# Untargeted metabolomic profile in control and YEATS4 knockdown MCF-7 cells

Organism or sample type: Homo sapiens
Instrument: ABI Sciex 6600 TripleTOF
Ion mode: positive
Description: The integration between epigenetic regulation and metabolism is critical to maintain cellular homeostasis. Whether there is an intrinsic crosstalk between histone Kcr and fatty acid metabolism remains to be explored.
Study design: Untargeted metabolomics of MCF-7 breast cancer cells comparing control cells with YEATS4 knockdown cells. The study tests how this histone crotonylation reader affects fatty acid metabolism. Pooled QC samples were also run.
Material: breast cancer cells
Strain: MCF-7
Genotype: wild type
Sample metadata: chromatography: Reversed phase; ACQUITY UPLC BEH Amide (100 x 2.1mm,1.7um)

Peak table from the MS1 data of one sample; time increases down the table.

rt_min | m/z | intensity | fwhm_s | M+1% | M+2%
0.33 | 136.066 | 4.5e4 | 22 | - | -
0.36 | 250.998 | 2.4e4 | 2 | - | -
0.40 | 475.363 | 6.8e4 | 2 | 29 | 4
0.40 | 492.391 | 2.1e4 | 2 | - | -
0.40 | 383.384 | 1.5e4 | 2 | 29 | -
0.42 | 431.152 | 3.1e4 | 3 | 25 | -
0.42 | 504.393 | 2.9e4 | 2 | 27 | -
0.44 | 383.147 | 1.7e4 | 4 | 24 | -
0.44 | 424.420 | 1.5e4 | 3 | 21 | -
0.46 | 136.079 | 3.9e4 | 7 | 5 | -
0.47 | 307.198 | 1.6e4 | 4 | - | -
0.48 | 663.546 | 2.3e5 | 2 | 41 | 8
0.48 | 680.575 | 1.7e4 | 2 | 41 | -
0.49 | 447.408 | 1.7e5 | 2 | 22 | -
0.54 | 393.303 | 2.0e7 | 3 | 22 | 2
0.54 | 376.276 | 2.0e7 | 3 | 22 | 2
0.54 | 751.545 | 5.8e5 | 3 | - | -
0.54 | 768.573 | 5.5e5 | 3 | 47 | 11
0.54 | 398.256 | 1.8e5 | 3 | 20 | -
0.54 | 338.355 | 8.3e4 | 3 | 24 | -
0.54 | 753.550 | 6.1e4 | 3 | 24 | -
0.54 | 375.124 | 2.9e4 | 3 | - | -
0.54 | 375.265 | 2.8e4 | 3 | - | -
0.54 | 448.309 | 2.7e4 | 2 | - | -
0.54 | 431.280 | 2.3e4 | 3 | - | -
0.54 | 511.334 | 1.8e4 | 3 | 16 | -
0.54 | 310.323 | 1.7e4 | 3 | - | -
0.54 | 558.172 | 1.6e4 | 2 | - | -
0.55 | 282.290 | 1.6e5 | 3 | 23 | -
0.55 | 485.311 | 3.6e4 | 3 | - | -
0.55 | 401.357 | 3.1e4 | 3 | 26 | -
0.55 | 602.202 | 2.1e4 | 2 | - | -
0.56 | 477.362 | 6.1e4 | 4 | 32 | 6
0.56 | 256.274 | 2.4e4 | 4 | - | -
0.56 | 421.334 | 2.2e4 | 3 | 35 | -
0.57 | 355.078 | 9.6e4 | 3 | 24 | -
0.57 | 336.340 | 4.1e4 | 3 | 27 | -
0.57 | 286.285 | 2.5e4 | 4 | 24 | -
0.58 | 415.230 | 7.9e5 | 4 | 22 | 3
0.58 | 272.269 | 1.0e5 | 3 | 20 | -
0.58 | 502.393 | 9.1e4 | 3 | 29 | -
0.58 | 119.088 | 3.2e4 | 3 | - | -
0.58 | 254.257 | 1.6e4 | 3 | - | -
0.58 | 482.423 | 1.5e4 | 3 | - | -
0.59 | 387.198 | 1.2e6 | 3 | 3 | -
0.59 | 404.225 | 1.3e5 | 2 | 25 | -
0.59 | 228.205 | 6.8e4 | 3 | - | -
0.59 | 105.073 | 4.8e4 | 3 | - | -
0.59 | 889.539 | 4.8e4 | 3 | 49 | 19
0.59 | 267.132 | 3.0e4 | 3 | - | -
0.59 | 180.108 | 2.9e4 | 2 | - | -
0.59 | 369.184 | 1.6e4 | 3 | 24 | -
0.60 | 385.290 | 1.3e6 | 4 | 27 | -
0.60 | 867.557 | 1.3e5 | 3 | 50 | 24
0.60 | 884.584 | 1.2e5 | 3 | 52 | 22
0.60 | 849.543 | 4.3e4 | 5 | - | -
0.60 | 521.392 | 3.9e4 | 2 | 26 | -
0.60 | 171.154 | 3.2e4 | 2 | - | -
0.60 | 924.581 | 1.5e4 | 3 | 53 | 25
0.62 | 546.423 | 7.3e4 | 2 | 32 | -
0.62 | 86.099 | 2.8e4 | 2 | - | -
0.62 | 389.318 | 2.0e4 | 4 | 29 | -
0.63 | 821.568 | 7.5e4 | 3 | 43 | 17
0.63 | 838.596 | 5.4e4 | 3 | 49 | 19
0.63 | 164.079 | 4.5e4 | 2 | - | -
0.63 | 361.288 | 4.5e4 | 4 | 23 | -
0.63 | 363.303 | 3.7e4 | 4 | 25 | -
0.63 | 843.551 | 2.8e4 | 3 | 46 | -
0.63 | 365.319 | 1.8e4 | 3 | 27 | -
0.63 | 512.436 | 1.6e4 | 3 | - | -
0.64 | 339.304 | 7.0e5 | 3 | 17 | 2
0.64 | 387.305 | 9.4e4 | 5 | 24 | -
0.64 | 590.451 | 9.3e4 | 3 | - | -
0.64 | 803.558 | 3.2e4 | 3 | 50 | 17
0.64 | 793.537 | 3.0e4 | 3 | - | -
0.64 | 810.563 | 2.7e4 | 3 | 46 | -
0.64 | 850.550 | 2.1e4 | 5 | 51 | -
0.64 | 359.272 | 1.5e4 | 4 | - | -
0.65 | 311.271 | 3.0e5 | 3 | 18 | -
0.65 | 337.287 | 1.0e5 | 3 | 20 | -
0.65 | 313.285 | 4.9e4 | 3 | - | -
0.65 | 325.287 | 2.7e4 | 3 | 21 | -
0.65 | 335.271 | 1.8e4 | 3 | 22 | -
0.66 | 316.334 | 5.0e5 | 3 | 17 | 2
0.66 | 202.094 | 7.0e4 | 2 | - | -
0.66 | 80.051 | 6.2e4 | 2 | - | -
0.66 | 634.479 | 5.6e4 | 2 | 36 | -
0.66 | 285.253 | 1.9e4 | 3 | - | -
0.67 | 558.458 | 1.9e4 | 2 | 39 | -
0.68 | 288.301 | 4.2e6 | 3 | 14 | 1
0.68 | 386.287 | 2.6e4 | 2 | - | -
0.68 | 74.062 | 1.9e4 | 3 | - | -
0.69 | 340.300 | 4.9e4 | 2 | - | -
0.69 | 678.506 | 3.9e4 | 3 | - | -
0.69 | 332.329 | 1.6e4 | 3 | 24 | -
0.69 | 130.068 | 1.5e4 | 7 | 13 | -
0.70 | 149.028 | 3.1e4 | 11 | - | -
0.70 | 433.350 | 2.8e4 | 3 | 25 | -
0.72 | 312.267 | 3.3e4 | 2 | - | -
0.72 | 722.538 | 3.0e4 | 3 | 37 | 10
0.73 | 355.078 | 2.4e5 | 2 | 15 | -
0.73 | 196.104 | 3.8e4 | 2 | - | -
0.73 | 625.545 | 2.6e4 | 3 | 41 | 27
0.73 | 649.546 | 2.6e4 | 3 | 43 | -
0.73 | 623.529 | 2.4e4 | 3 | 37 | -
0.73 | 599.528 | 2.2e4 | 3 | 38 | -
0.73 | 179.076 | 1.9e4 | 2 | - | -
0.73 | 180.108 | 1.5e4 | 4 | - | -
0.73 | 651.559 | 1.4e4 | 3 | 37 | -
0.74 | 577.545 | 3.1e5 | 3 | 35 | -
0.74 | 575.529 | 2.3e5 | 3 | 39 | -
0.74 | 603.560 | 1.3e5 | 3 | 36 | 9
0.74 | 549.511 | 1.1e5 | 2 | 33 | 9
0.74 | 547.494 | 5.9e4 | 2 | 33 | -
0.74 | 601.544 | 2.4e4 | 3 | 40 | -
0.74 | 372.308 | 2.1e4 | 3 | - | -
0.74 | 573.511 | 1.8e4 | 3 | 38 | -
0.75 | 521.478 | 4.3e4 | 2 | 34 | -
0.75 | 344.276 | 4.3e4 | 2 | - | -
0.77 | 114.094 | 7.7e4 | 2 | - | -
0.78 | 304.297 | 3.8e4 | 2 | - | -
0.78 | 385.290 | 3.1e4 | 2 | - | -
0.78 | 188.080 | 1.7e4 | 4 | - | -
0.79 | 288.301 | 4.1e5 | 5 | 14 | -
0.79 | 832.620 | 1.7e5 | 3 | 48 | -
0.79 | 273.450 | 3.3e4 | 3 | - | -
0.79 | 884.653 | 2.8e4 | 3 | 46 | 30
0.81 | 274.286 | 1.7e7 | 3 | 12 | 1
0.81 | 782.602 | 5.0e5 | 3 | 42 | -
0.81 | 808.620 | 4.8e5 | 3 | 41 | 19
0.81 | 780.588 | 4.8e5 | 3 | 45 | -
0.81 | 806.605 | 3.3e5 | 3 | 43 | -
0.81 | 318.312 | 2.7e5 | 2 | 19 | 4
0.81 | 834.635 | 1.6e5 | 3 | 48 | -
0.81 | 778.572 | 1.2e5 | 3 | 40 | -
0.81 | 804.587 | 1.0e5 | 3 | 52 | -
0.81 | 862.669 | 5.8e4 | 3 | 46 | 28
0.81 | 766.570 | 4.5e4 | 4 | 47 | -
0.81 | 764.555 | 3.5e4 | 3 | 53 | -
0.81 | 792.586 | 3.2e4 | 3 | 39 | -
0.81 | 794.603 | 3.0e4 | 3 | 48 | -
0.81 | 830.605 | 2.6e4 | 4 | - | -
0.81 | 768.585 | 2.6e4 | 4 | 48 | -
0.81 | 860.651 | 2.2e4 | 3 | 53 | -
0.81 | 790.570 | 2.0e4 | 3 | 51 | -
0.81 | 796.618 | 1.7e4 | 3 | 57 | -
0.81 | 828.588 | 1.5e4 | 3 | - | -
0.82 | 786.633 | 2.5e5 | 3 | 44 | 12
0.82 | 784.617 | 2.3e5 | 4 | 42 | -
0.82 | 754.570 | 1.0e5 | 4 | 38 | -
0.82 | 738.535 | 3.9e4 | 4 | 47 | -
0.82 | 768.580 | 2.4e4 | 6 | 52 | -
0.82 | 736.522 | 1.9e4 | 3 | 54 | -
0.82 | 290.280 | 1.9e4 | 6 | 24 | 4
0.82 | 770.600 | 1.7e4 | 4 | 62 | -
0.82 | 740.550 | 1.6e4 | 3 | 47 | -
0.82 | 260.268 | 1.5e4 | 3 | 18 | -
0.83 | 772.616 | 4.7e4 | 4 | 50 | -
0.84 | 758.604 | 1.1e6 | 6 | 44 | 23
0.84 | 756.585 | 1.1e5 | 6 | 51 | -
0.84 | 246.252 | 3.7e4 | 3 | - | -
0.84 | 752.551 | 2.8e4 | 6 | 55 | -
0.89 | 123.060 | 1.9e6 | 5 | 5 | -
0.89 | 80.051 | 6.8e4 | 4 | 6 | -
0.89 | 78.036 | 1.4e4 | 5 | - | -
1.09 | 288.301 | 1.8e4 | 7 | 20 | -
1.12 | 274.286 | 1.4e6 | 6 | 13 | 1
1.15 | 318.312 | 1.5e4 | 5 | 22 | 3
1.19 | 130.090 | 4.5e4 | 7 | 8 | -
1.19 | 70.067 | 1.6e4 | 7 | 6 | -
1.44 | 298.109 | 2.3e5 | 8 | 12 | 4
1.44 | 136.066 | 4.1e4 | 25 | - | -
1.47 | 832.623 | 7.2e4 | 18 | 49 | -
1.49 | 244.273 | 1.4e4 | 22 | - | -
1.52 | 808.621 | 2.6e5 | 16 | 41 | 19
1.52 | 862.669 | 2.5e4 | 18 | 60 | 22
1.54 | 153.070 | 1.9e4 | 9 | 9 | 3
1.55 | 794.602 | 1.6e4 | 17 | 46 | -
1.57 | 806.606 | 2.1e5 | 14 | 45 | -
1.57 | 804.589 | 5.5e4 | 14 | 49 | -
1.58 | 834.637 | 7.4e4 | 18 | 47 | -
1.59 | 811.638 | 1.5e4 | 20 | 50 | -
1.62 | 780.588 | 3.4e5 | 12 | 41 | -
1.62 | 782.604 | 3.2e5 | 13 | 41 | -
1.62 | 766.571 | 3.6e4 | 16 | 40 | -
1.63 | 764.555 | 2.4e4 | 16 | 48 | -
1.65 | 778.572 | 8.0e4 | 11 | 45 | -
1.65 | 768.585 | 1.8e4 | 16 | 45 | -
1.65 | 144.070 | 1.5e4 | 8 | - | -
1.66 | 784.619 | 2.0e5 | 13 | - | -
1.68 | 738.537 | 2.7e4 | 15 | 46 | -
1.69 | 786.635 | 2.5e5 | 12 | 42 | -
1.69 | 754.570 | 1.1e5 | 14 | 43 | -
1.69 | 785.623 | 8.4e4 | 12 | - | -
1.70 | 772.618 | 5.2e4 | 11 | 46 | 25
1.70 | 150.060 | 3.2e4 | 9 | 12 | -
1.71 | 168.071 | 1.5e4 | 12 | 11 | -
1.72 | 770.600 | 1.4e4 | 14 | 56 | -
1.73 | 736.521 | 1.4e4 | 10 | 37 | -
1.74 | 758.604 | 2.0e6 | 10 | 41 | 23
